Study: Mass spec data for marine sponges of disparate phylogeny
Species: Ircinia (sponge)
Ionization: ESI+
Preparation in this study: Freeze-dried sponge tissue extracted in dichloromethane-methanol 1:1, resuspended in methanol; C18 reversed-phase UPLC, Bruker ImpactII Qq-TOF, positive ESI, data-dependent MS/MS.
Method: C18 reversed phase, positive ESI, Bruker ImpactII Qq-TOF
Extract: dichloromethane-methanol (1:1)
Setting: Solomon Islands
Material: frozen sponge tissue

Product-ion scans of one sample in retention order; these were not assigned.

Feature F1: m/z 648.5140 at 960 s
strong (>30%): 292.169 648.513
medium (5-30%): 226.123 293.173 360.232 496.358 497.362 498.373
weak (<5%): 81.070 95.085 250.123 290.154 294.183 361.237 376.264 428.295 442.312 499.376

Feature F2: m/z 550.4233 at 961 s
strong (>30%): 550.423
weak (<5%): 378.409

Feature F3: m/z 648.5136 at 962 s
strong (>30%): 292.169 648.514
medium (5-30%): 226.122 293.173 360.232 496.357 497.361 498.373
weak (<5%): 81.070 95.085 250.123 290.155 294.183 361.236 376.265 402.279 428.295 499.375

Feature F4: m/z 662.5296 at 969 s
strong (>30%): 662.530
weak (<5%): 510.374

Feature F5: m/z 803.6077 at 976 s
strong (>30%): 184.073 803.608
medium (5-30%): 185.076 800.578 801.590
weak (<5%): 543.358 782.567

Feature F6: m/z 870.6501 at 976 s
strong (>30%): 97.076 489.348 870.650
medium (5-30%): 98.079 232.120 286.168 421.286 424.267 490.353 491.356 840.605 841.610 867.625 868.634
weak (<5%): 285.160 354.228 425.272

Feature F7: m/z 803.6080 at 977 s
strong (>30%): 184.073 803.609
medium (5-30%): 800.577 801.589
weak (<5%): 185.076 543.358

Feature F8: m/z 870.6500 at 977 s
strong (>30%): 97.076 489.348 870.650
medium (5-30%): 232.120 286.168 421.285 490.353 840.604 841.609 868.633
weak (<5%): 98.079 285.160 424.268 491.358 867.622

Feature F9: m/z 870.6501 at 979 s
strong (>30%): 97.076 489.348 870.650
medium (5-30%): 98.079 232.121 286.167 421.285 490.352 840.605 841.608
weak (<5%): 285.158 422.288 491.355 868.633

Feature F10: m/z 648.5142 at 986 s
strong (>30%): 292.169 360.231 648.513
medium (5-30%): 115.086 293.173 361.235 428.295 498.373 499.376
weak (<5%): 376.263 429.297

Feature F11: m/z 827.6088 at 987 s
strong (>30%): 184.073 827.608
weak (<5%): 185.077 204.089 417.218 418.222 485.280 553.341 810.563 811.567

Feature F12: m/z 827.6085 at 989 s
strong (>30%): 827.609
medium (5-30%): 184.073
weak (<5%): 185.077 204.089 417.217 418.224 431.233 485.280 486.284 553.343 622.414 810.565 825.594

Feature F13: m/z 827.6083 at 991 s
strong (>30%): 827.607
medium (5-30%): 184.073
weak (<5%): 204.089 417.216 418.222 431.232 485.279 486.284 553.342 622.412 810.567

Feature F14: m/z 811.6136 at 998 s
strong (>30%): 811.613
medium (5-30%): 184.073
weak (<5%): 168.078 188.094 348.181 401.222 402.227 469.284 470.291 537.349 605.411 606.417 809.596

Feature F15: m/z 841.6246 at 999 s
strong (>30%): 841.624
medium (5-30%): 184.073 809.597 810.601
weak (<5%): 565.380 811.606 839.609

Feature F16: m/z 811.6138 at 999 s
strong (>30%): 811.613
weak (<5%): 184.073 188.094 401.222 402.228 469.284 470.289 537.347 538.350 606.415

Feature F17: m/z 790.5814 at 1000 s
strong (>30%): 790.578
medium (5-30%): 184.073 530.328 787.596 788.564
weak (<5%): 586.388

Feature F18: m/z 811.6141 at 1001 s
strong (>30%): 811.612
weak (<5%): 184.073 188.094 401.222 402.227 469.285 470.288 537.347 605.410 606.416

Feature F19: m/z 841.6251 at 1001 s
strong (>30%): 841.623
medium (5-30%): 184.073 809.597 810.600
weak (<5%): 565.379 811.607

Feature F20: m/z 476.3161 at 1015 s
strong (>30%): 476.316
medium (5-30%): 69.070 81.070 95.086 216.066 272.128

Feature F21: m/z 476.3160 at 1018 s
strong (>30%): 476.315
medium (5-30%): 81.070 95.086 216.065
weak (<5%): 69.070

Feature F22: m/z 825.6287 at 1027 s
strong (>30%): 184.073 825.628
medium (5-30%): 555.358
weak (<5%): 556.358 823.610

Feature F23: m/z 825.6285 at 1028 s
strong (>30%): 184.073 825.629
medium (5-30%): 555.358
weak (<5%): 556.362 823.609

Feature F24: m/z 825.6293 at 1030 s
strong (>30%): 184.073 825.629
medium (5-30%): 555.359
weak (<5%): 185.076 810.600

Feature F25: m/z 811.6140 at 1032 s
strong (>30%): 811.614
medium (5-30%): 184.073
weak (<5%): 188.094 348.184 401.222 402.230 469.285 470.290 483.302 537.348 577.379 589.415 605.409 606.420

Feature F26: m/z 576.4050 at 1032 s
strong (>30%): 576.405
medium (5-30%): 81.070 95.085 105.070 152.071 180.066 181.074 182.081 218.117 256.133 270.149 286.145 573.407
weak (<5%): 354.243 574.410

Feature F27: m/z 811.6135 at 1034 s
strong (>30%): 811.615
medium (5-30%): 184.073
weak (<5%): 348.184 401.222 402.230 469.285 483.302 537.348 538.352 577.379 589.416 605.410 606.419 607.424 796.588

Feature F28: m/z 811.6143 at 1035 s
strong (>30%): 811.614
medium (5-30%): 184.073
weak (<5%): 188.094 348.183 401.223 402.229 469.285 470.290 483.300 537.348 538.357 577.378 589.416 605.410 606.421 796.585 809.597

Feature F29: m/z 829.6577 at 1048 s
strong (>30%): 184.073 829.660
medium (5-30%): 185.076 827.642
weak (<5%): 810.601

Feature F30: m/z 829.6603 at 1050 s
strong (>30%): 184.073 829.660
medium (5-30%): 827.642
weak (<5%): 185.077 826.603

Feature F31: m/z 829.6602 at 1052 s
strong (>30%): 184.073 829.660
medium (5-30%): 185.076 827.615
weak (<5%): 826.603

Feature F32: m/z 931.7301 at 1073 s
strong (>30%): 466.367 467.370
medium (5-30%): 208.133 262.180 468.374
weak (<5%): 109.101 220.133 261.171 330.242 398.305 463.368

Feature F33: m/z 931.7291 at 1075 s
strong (>30%): 466.368 467.371
medium (5-30%): 208.133 262.180 468.375
weak (<5%): 220.133 261.172 330.243 398.306

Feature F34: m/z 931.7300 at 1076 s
strong (>30%): 466.368 467.371
medium (5-30%): 208.133 262.179 468.374
weak (<5%): 220.133 261.172 330.243 398.305

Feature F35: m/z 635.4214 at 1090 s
strong (>30%): 508.321 635.421
medium (5-30%): 99.081 128.107 372.196 509.325 538.333 539.336
weak (<5%): 72.045 81.070 95.086 100.084 158.072 327.113 373.198 384.197 440.259 510.329

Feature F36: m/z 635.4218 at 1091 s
strong (>30%): 508.321 635.420
medium (5-30%): 99.080 128.107 372.196 509.324 538.331
weak (<5%): 72.045 129.110 302.116 327.113 373.199 384.195 402.205 440.259 499.294 510.326 539.335

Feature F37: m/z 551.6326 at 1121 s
strong (>30%): 551.631
medium (5-30%): 298.346 459.362

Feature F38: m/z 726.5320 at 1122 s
strong (>30%): 119.085
medium (5-30%): 111.044 120.089 129.054 681.471 724.637 726.529
weak (<5%): 135.081 682.474

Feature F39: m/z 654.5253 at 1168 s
strong (>30%): 366.243 381.266 382.272
medium (5-30%): 364.263 367.247 383.274 652.508 654.523
weak (<5%): 365.266

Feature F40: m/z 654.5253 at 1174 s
strong (>30%): 366.243 381.266 382.272
medium (5-30%): 364.264 367.246 383.275 652.509 654.524
weak (<5%): 312.193 365.267 394.274

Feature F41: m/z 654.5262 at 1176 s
strong (>30%): 366.243 381.266 382.272
medium (5-30%): 364.263 367.246 383.275 654.523
weak (<5%): 312.196 365.266 636.514 652.511

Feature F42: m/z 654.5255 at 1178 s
strong (>30%): 366.242 381.266 382.271
medium (5-30%): 364.263 367.246 383.276 654.523
weak (<5%): 365.266 652.507

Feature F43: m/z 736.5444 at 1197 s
strong (>30%): 74.096
medium (5-30%): 72.081 736.543
weak (<5%): 184.074

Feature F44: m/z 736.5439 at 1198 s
strong (>30%): 74.096
medium (5-30%): 736.543
weak (<5%): 72.081

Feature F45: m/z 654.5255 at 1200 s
strong (>30%): 366.242 381.266 382.271
medium (5-30%): 364.263 367.246 383.275 654.523
weak (<5%): 365.267

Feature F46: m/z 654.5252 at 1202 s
strong (>30%): 366.242 381.266 382.271
medium (5-30%): 364.263 367.246 383.275 654.524
weak (<5%): 365.267

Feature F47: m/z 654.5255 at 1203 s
strong (>30%): 366.242 381.266 382.271
medium (5-30%): 364.263 367.246 383.276 654.524
weak (<5%): 365.267

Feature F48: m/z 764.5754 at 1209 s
strong (>30%): 102.128
medium (5-30%): 304.098 508.284
weak (<5%): 184.074

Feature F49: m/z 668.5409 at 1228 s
strong (>30%): 380.258 395.282 396.286
medium (5-30%): 364.264 381.261 393.265 397.291 666.527 668.541

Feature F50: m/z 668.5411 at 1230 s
strong (>30%): 380.258 395.281 396.286
medium (5-30%): 81.070 364.262 381.262 393.264 397.289 665.537 668.539
weak (<5%): 294.185

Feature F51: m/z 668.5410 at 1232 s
strong (>30%): 380.258 395.281 396.286
medium (5-30%): 95.086 364.262 381.262 393.265 397.291 666.532 668.540

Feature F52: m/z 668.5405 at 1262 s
strong (>30%): 380.258 395.281 396.286
medium (5-30%): 364.263 381.262 393.266 397.291 484.357 636.514 668.539
weak (<5%): 294.186 365.266 394.273 637.516 666.523

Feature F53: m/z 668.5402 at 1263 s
strong (>30%): 380.258 395.281 396.287
medium (5-30%): 364.263 381.261 397.291 484.356 636.513 668.540
weak (<5%): 81.070 294.186 365.267 393.266 637.516

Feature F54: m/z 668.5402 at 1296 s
strong (>30%): 380.258 395.281 396.286
medium (5-30%): 148.004 364.263 381.261 397.291 668.539
weak (<5%): 294.185 365.267 382.263

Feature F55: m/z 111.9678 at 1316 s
strong (>30%): 72.937
medium (5-30%): 70.942 71.941 77.998 78.999 79.996 83.997 87.004 88.004 89.002

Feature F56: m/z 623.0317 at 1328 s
strong (>30%): 393.971 475.994 477.991 540.005 558.018 623.032
medium (5-30%): 331.954 413.977 415.973 455.987

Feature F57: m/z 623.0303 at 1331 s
strong (>30%): 393.970 477.990 540.005 558.018 623.032
medium (5-30%): 331.953 351.958 413.977 415.973 455.988 475.994

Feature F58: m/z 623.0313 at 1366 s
strong (>30%): 393.972 477.989 540.006 623.033
medium (5-30%): 289.941 331.954 351.959 413.976 415.972 455.988 475.994 541.008 558.018

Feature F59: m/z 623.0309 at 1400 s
strong (>30%): 393.970 475.993 477.989 540.007 558.017 623.032
medium (5-30%): 125.991 289.944 291.936 331.955 351.961 413.977 415.974 455.986 541.008

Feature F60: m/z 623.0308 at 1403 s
strong (>30%): 477.989 540.007 623.031
medium (5-30%): 289.942 291.938 331.953 351.961 393.971 413.976 415.972 455.988 475.994 541.010 558.017

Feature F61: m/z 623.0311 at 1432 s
strong (>30%): 393.971 475.994 477.990 540.006 558.016 623.032
medium (5-30%): 125.991 269.937 289.943 290.927 331.953 351.960 395.966 413.977 415.972 455.987 457.985 541.008

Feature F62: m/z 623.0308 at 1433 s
strong (>30%): 393.970 475.993 477.989 540.006 558.016 623.032
medium (5-30%): 125.990 269.937 289.942 291.939 331.953 351.960 353.957 413.976 415.971 455.988 457.984 541.010

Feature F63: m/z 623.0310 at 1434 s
strong (>30%): 477.989 540.006 558.017 623.032
medium (5-30%): 125.991 269.935 289.943 291.938 331.955 351.959 393.971 413.976 415.972 455.988 475.994 541.009
